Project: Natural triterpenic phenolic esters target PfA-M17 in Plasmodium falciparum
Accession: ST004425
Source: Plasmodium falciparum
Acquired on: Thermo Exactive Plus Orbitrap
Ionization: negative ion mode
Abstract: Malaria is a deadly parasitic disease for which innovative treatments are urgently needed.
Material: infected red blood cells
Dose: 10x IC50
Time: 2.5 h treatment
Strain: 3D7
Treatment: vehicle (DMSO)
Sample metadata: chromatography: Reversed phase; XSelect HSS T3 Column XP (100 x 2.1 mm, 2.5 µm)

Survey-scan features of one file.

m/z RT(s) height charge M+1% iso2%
264.941 831 1.5e6 - - -
342.938 832 3.8e6 1 5 -
442.016 832 3.1e6 1 10 2
214.181 832 3.0e6 - - -
578.958 832 2.9e6 1 12 3
338.988 832 2.6e6 1 9 25
617.979 832 1.2e6 1 14 -
754.921 832 7.4e5 - - -
334.957 832 2.7e6 1 6 -
274.165 832 1.2e6 - - -
176.935 833 1.6e6 - - -
131.071 833 1.2e6 - - -
518.902 833 6.7e5 - - -
176.925 834 1.1e6 - - -
140.967 835 1.4e6 - - -
352.899 835 1.2e6 - - -
528.863 835 6.4e5 - - -
624.850 836 1.7e6 - - -
370.891 836 7.8e5 - - -
136.076 836 7.8e5 - - -
203.055 836 7.0e5 1 12 -
270.976 836 6.6e5 - - -
214.181 837 4.4e6 - - -
171.066 837 9.9e5 - - -
158.118 837 6.7e5 - - -
111.081 837 3.8e6 - - -
155.071 837 2.8e6 - - -
347.170 838 2.1e6 1 18 -
131.071 838 2.0e6 1 7 -
174.085 839 3.8e6 1 3 -
401.050 839 1.5e6 1 14 5
136.076 839 9.3e5 1 9 -
154.965 839 6.5e5 - - -
558.063 839 6.5e5 1 16 -
479.046 840 6.3e5 - - -
174.960 841 2.3e6 - - -
175.096 841 2.3e6 - - -
141.055 841 1.1e6 1 9 -
174.951 841 6.5e5 - - -
175.096 841 4.5e6 - - -
196.975 841 8.1e5 - - -
303.083 843 2.6e6 1 14 -
299.233 843 6.0e5 1 17 -
111.081 843 4.6e6 1 8 -
156.074 844 3.7e6 1 4 -
111.081 844 4.8e6 - - -
422.087 844 4.7e6 1 16 4
145.087 844 3.8e6 - - -
598.050 844 1.2e6 1 17 -
161.081 845 2.5e6 1 9 -
415.353 846 5.1e6 1 24 3
302.233 846 4.4e6 1 19 -
391.309 846 1.5e6 1 22 31
248.023 847 1.5e6 1 10 6
427.018 848 5.3e5 - - -
777.948 848 1.4e6 1 17 6
452.951 849 3.2e6 1 7 3
853.049 849 5.6e5 1 23 -
704.016 849 5.2e5 1 15 -
355.259 849 2.4e6 1 21 3
628.915 849 6.5e5 - - -
218.139 851 3.5e6 1 12 -
378.097 851 1.4e6 1 16 -
143.035 851 3.1e6 - - -
305.044 851 1.6e6 - - -
174.953 851 1.5e6 - - -
158.118 852 1.5e6 - - -
401.015 852 1.4e6 1 12 17
303.083 853 8.4e5 1 11 -
377.135 853 5.7e5 1 18 -
232.155 853 3.7e6 - - -
182.988 855 2.3e6 - - -
268.191 855 6.7e5 1 20 -
246.170 855 6.4e5 - - -
260.150 856 1.3e6 - - -
174.953 856 1.0e6 - - -
481.008 856 8.0e5 1 13 -
232.155 857 5.0e6 - - -
200.129 857 6.0e5 1 12 -
372.902 858 1.1e6 - - -
226.996 858 8.3e5 - - -
232.155 860 5.2e6 - - -
182.988 860 3.7e6 - - -
341.038 861 1.8e6 1 11 -
410.026 861 8.2e5 1 12 -
158.082 861 5.5e5 - - -
362.616 862 6.1e5 2 25 -
112.985 862 5.9e5 - - -
212.980 862 5.6e5 - - -
196.938 863 1.2e6 - - -
272.223 863 9.5e5 1 17 -
243.009 863 6.6e5 - - -
182.988 863 4.1e6 1 4 -
284.222 863 1.6e6 1 16 -
280.131 863 9.4e5 1 12 33
344.244 863 6.7e5 1 20 -
224.056 863 5.2e5 - - -
286.238 864 3.8e6 1 17 -
304.176 864 2.2e6 1 15 -
174.960 864 9.9e5 - - -
457.602 864 5.3e5 2 38 -
172.098 865 2.0e6 - - -
215.176 866 1.2e6 1 13 -
462.066 866 8.9e5 1 15 -
172.098 868 3.5e6 1 8 -
306.047 868 1.8e6 - - -
496.026 868 1.3e6 1 12 -
302.051 868 1.2e6 1 13 -
191.092 869 4.5e6 - - -
129.055 869 2.3e6 1 6 -
127.076 869 1.1e6 1 8 -
329.280 870 1.2e6 1 20 -
212.129 870 5.2e5 1 19 -
401.338 871 9.0e5 1 27 -
481.008 871 9.5e5 1 11 -
718.304 871 6.7e5 1 33 8
217.071 873 4.8e6 1 10 -
224.056 873 8.7e5 1 13 -
369.589 873 7.1e5 2 34 -
268.132 874 1.6e6 - - -
331.260 875 6.7e5 - - -
191.092 875 4.3e6 - - -
170.118 875 7.3e5 - - -
256.228 876 7.4e5 1 16 -
169.048 876 7.2e5 1 8 -
187.061 876 8.0e5 1 9 -
264.137 877 7.7e5 1 14 32
191.092 878 4.0e6 - - -
191.019 878 3.4e6 - - -
159.102 878 2.8e6 - - -
268.132 878 2.7e6 1 12 32
292.176 878 1.0e6 1 13 -
288.181 878 4.5e6 - - -
174.960 878 8.7e5 - - -
143.071 879 2.0e6 - - -
121.029 879 2.1e6 - - -
143.071 881 2.3e6 1 8 -
156.103 881 4.7e6 1 9 -
191.092 881 3.9e6 - - -
191.019 881 3.3e6 - - -
160.105 882 3.3e6 - - -
343.259 882 8.7e5 1 20 -
390.249 882 7.2e5 1 25 -
158.090 883 4.4e6 - - -
208.134 883 1.6e6 1 15 -
139.076 883 7.4e5 - - -
174.953 883 1.1e6 - - -
174.960 884 8.3e5 - - -
392.265 885 2.1e6 1 20 -
165.019 885 1.8e6 - - -
388.270 885 6.9e5 1 26 -
317.196 885 6.4e5 1 17 14
203.109 885 1.3e6 1 8 -
244.155 885 1.1e6 - - -
450.082 885 8.6e5 1 22 -
333.191 885 7.6e5 1 18 -
145.087 886 3.3e6 - - -
404.265 886 1.1e6 1 20 -
327.198 886 7.3e5 1 15 -
343.098 886 6.9e5 1 14 -
241.105 886 9.1e5 1 10 -
286.238 890 2.9e6 1 17 -
305.196 890 1.3e6 1 16 -
146.090 890 3.1e6 1 4 -
111.081 890 3.1e6 - - -
111.081 891 3.8e6 - - -
401.338 892 7.6e5 - - -
288.181 893 4.6e6 - - -
232.155 893 3.8e6 - - -
191.092 893 3.6e6 - - -
156.946 893 3.3e6 - - -
214.181 893 3.2e6 - - -
156.074 893 2.7e6 1 4 -
144.066 893 2.3e6 - - -
304.552 893 1.9e6 2 21 -
374.254 893 5.4e5 - - -
610.112 893 3.4e6 1 21 7
143.071 894 2.0e6 1 10 4
159.106 894 6.3e5 - - -
232.155 895 4.2e6 - - -
282.207 895 3.9e6 1 18 -
345.275 895 3.4e6 1 19 -
247.118 895 8.8e5 1 13 -
174.960 895 6.9e5 - - -
214.181 895 3.1e6 - - -
141.017 895 2.4e6 - - -
359.124 895 8.6e5 1 19 -
174.952 896 7.8e5 - - -
329.244 896 5.6e5 - - -
279.106 897 9.6e5 1 11 -
333.191 897 9.5e5 1 17 -
347.170 898 3.5e6 1 18 -
255.084 898 5.1e5 - - -
278.109 898 4.9e5 - - -
406.244 898 1.8e6 1 20 -
238.071 898 5.6e5 - - -
224.129 898 5.2e5 1 15 -
232.155 899 5.1e6 - - -
402.249 899 3.2e6 1 23 2
300.181 899 6.7e5 1 17 -
156.103 899 4.4e6 - - -
316.212 900 1.1e6 1 19 -
657.940 901 2.8e6 1 11 4
402.010 901 2.6e6 1 11 -
225.113 901 2.1e6 1 13 -
240.484 901 7.3e5 - - -
188.092 902 2.8e6 1 8 -
242.212 902 1.3e6 1 15 -
362.602 902 6.1e5 2 32 -
217.071 902 3.4e6 - - -
503.958 902 6.8e5 1 12 -
156.103 903 4.7e6 - - -
175.097 903 4.7e6 - - -
157.087 903 4.6e6 - - -
264.137 903 1.9e6 1 13 33
354.983 903 7.3e5 - - -
111.081 903 5.3e6 - - -
264.951 903 7.5e5 - - -
198.113 903 5.2e5 - - -
214.181 904 2.9e6 - - -
345.239 904 1.3e6 - - -
286.165 904 1.1e6 1 19 -
328.249 905 4.9e6 1 20 1
217.071 905 4.5e6 1 11 -
547.732 905 1.8e6 2 49 -
396.993 905 8.5e5 1 13 -
579.026 905 1.7e6 1 17 5
204.123 905 5.1e5 - - -
171.066 906 1.2e6 - - -
354.973 906 7.4e5 - - -
747.935 906 6.6e5 1 11 -
189.076 906 1.2e6 1 8 -
241.317 907 1.4e6 - - -
137.024 907 9.3e5 - - -
706.874 908 1.6e6 1 8 9
171.066 908 1.6e6 1 8 -
202.108 908 1.4e6 1 10 -
796.869 908 1.4e6 1 13 12
184.985 908 1.1e6 - - -
552.892 908 9.5e5 - - -
243.171 908 6.2e5 - - -
159.066 909 3.0e6 1 10 -
290.948 909 1.2e6 - - -
998.077 909 5.9e5 1 24 -
258.207 910 1.2e6 1 15 -
174.085 910 1.1e6 - - -
173.009 910 9.1e5 1 7 -
130.944 910 5.1e5 - - -
534.196 910 5.1e5 1 22 -
732.119 910 4.9e6 1 25 6
191.019 911 3.1e6 - - -
286.933 911 2.0e6 - - -
170.082 911 2.4e6 - - -
203.092 912 8.9e5 1 11 -
642.124 912 5.1e5 - - -
288.181 913 4.1e6 - - -
155.071 913 3.8e6 - - -
191.092 913 3.1e6 - - -
282.207 913 2.3e6 1 15 -
200.129 913 9.4e5 1 10 -
272.222 913 9.1e5 1 14 -
142.123 913 6.0e5 - - -
214.181 913 4.0e6 - - -
256.228 913 1.2e6 1 16 -
177.076 913 6.9e5 - - -
196.938 913 5.0e5 - - -
302.233 914 1.7e6 - - -
239.092 914 6.3e5 1 10 -
388.944 914 4.6e6 1 6 2
162.982 914 9.9e5 - - -
141.092 914 7.6e5 1 11 -
230.175 914 5.5e5 1 11 -
185.081 915 5.0e6 1 10 -
397.306 915 1.4e6 1 24 -
260.487 915 1.0e6 - - -
287.197 915 8.8e5 - - -
372.238 916 7.1e5 1 18 -
418.954 916 6.5e5 - - -
442.016 916 4.0e6 1 12 3
504.942 916 1.1e6 1 10 -
145.087 917 4.0e6 - - -
723.191 917 2.6e6 1 24 8
400.944 917 2.0e6 1 9 -
684.169 917 1.0e6 1 25 -
241.478 917 9.1e5 2 23 -
860.132 917 8.2e5 1 29 -
199.968 917 6.7e5 - - -
428.130 917 6.3e5 2 36 -
703.680 917 5.3e5 2 57 -
371.537 917 1.5e6 2 24 -
744.082 917 8.8e5 1 25 -
415.353 918 2.6e6 1 25 3
172.097 918 1.2e6 1 10 -
391.309 918 8.6e5 1 24 32
284.222 918 3.3e6 1 17 -
246.941 918 2.6e6 - - -
244.155 919 4.1e6 1 14 -
274.165 919 3.3e6 - - -
300.217 919 8.2e5 1 17 -
296.186 920 1.9e6 1 21 -
252.992 921 1.6e6 2 25 -
126.500 921 5.0e5 - - -
258.134 922 6.8e5 1 17 -
186.113 922 1.6e6 1 10 -
883.159 922 1.2e6 - - -
325.601 922 6.5e5 2 37 -
274.165 923 3.7e6 1 16 -
366.927 923 9.1e5 - - -
230.139 923 8.8e5 1 15 -
617.583 923 5.5e5 2 42 -
681.951 923 5.5e5 - - -
214.181 924 3.3e6 - - -
270.207 924 2.9e6 1 18 -
244.191 924 7.0e5 1 13 -
401.015 924 1.4e6 1 13 -
200.092 924 1.3e6 1 10 -
239.987 924 5.9e5 - - -
182.118 924 5.6e5 - - -
303.192 925 2.2e6 - - -
290.160 925 1.1e6 - - -
527.969 925 9.9e5 1 12 -
226.144 926 3.7e6 1 14 -
314.197 926 5.6e5 1 15 -
214.181 926 3.5e6 - - -
286.165 927 2.4e6 1 17 -
238.072 927 8.1e5 1 11 -
226.144 928 4.0e6 1 13 -
343.259 928 2.2e6 1 19 -
195.150 928 1.2e6 1 12 -
214.181 929 3.4e6 - - -
283.150 929 6.3e5 - - -
306.191 929 5.2e6 1 17 -
334.223 929 1.2e6 1 17 -
395.291 929 1.0e6 1 27 -
292.176 929 9.9e5 1 13 -
390.249 929 5.5e5 1 21 -
113.097 930 1.4e6 1 7 -
282.147 930 4.8e6 - - -
288.181 930 4.6e6 - - -
242.139 930 4.4e6 - - -
289.165 930 1.9e6 - - -
284.144 930 1.4e6 1 13 -
386.254 930 7.7e5 1 25 -
184.097 930 6.9e5 - - -
332.207 930 6.0e5 1 20 -
357.275 930 6.0e5 1 23 -
196.938 930 5.6e5 - - -
350.218 931 6.7e5 - - -
533.416 932 1.9e6 1 29 5
501.334 932 1.2e6 1 24 -
402.249 932 8.0e5 1 23 -
430.120 932 7.5e5 1 15 -
411.395 932 7.2e5 1 26 -
520.003 932 5.0e5 - - -
461.359 933 6.7e5 1 25 -
406.280 933 1.4e6 1 23 3
416.265 934 7.3e5 1 25 -
346.606 934 5.6e5 2 31 -
300.254 935 2.2e6 1 18 -
392.265 936 1.0e6 1 22 -
428.131 936 6.9e5 2 39 -
385.307 936 5.0e5 1 25 -
316.212 936 6.2e5 1 18 -
254.066 937 9.3e5 1 16 -
258.134 937 6.8e5 1 14 -
359.254 938 2.6e6 1 22 -
577.770 938 1.1e6 2 63 -
355.260 938 9.8e5 1 19 -
545.416 940 5.4e5 1 34 -
298.238 940 4.0e6 1 19 2
509.746 941 8.2e5 2 49 -
288.145 941 9.5e5 1 16 -
533.416 944 1.7e6 1 30 5
420.260 948 1.7e6 1 21 3
401.338 948 1.3e6 - - -
271.202 948 7.9e5 1 16 -
503.406 948 5.3e5 1 32 -
501.335 948 5.1e5 1 27 -
256.228 949 3.4e6 1 16 1
371.059 950 6.2e5 1 20 -
433.291 951 1.2e6 1 23 -
272.223 952 2.0e6 1 17 -
532.186 953 1.4e6 2 58 -
761.356 954 7.0e5 1 37 -
382.550 955 6.0e5 - - -
766.106 955 5.4e5 1 27 -
535.083 956 2.4e6 2 41 -
404.265 958 1.6e6 1 24 2
399.322 958 1.1e6 1 25 -
449.286 960 8.7e5 1 22 -
272.186 961 5.2e5 1 16 -
343.260 961 2.4e6 1 19 -
286.166 961 1.4e6 1 16 -
260.186 961 9.7e5 - - -
264.244 961 7.6e5 - - -
356.207 962 1.2e6 1 19 -
270.207 963 3.6e6 1 16 -
351.265 963 9.3e5 1 20 -
300.217 964 1.2e6 1 18 -
261.134 965 3.9e6 1 13 -
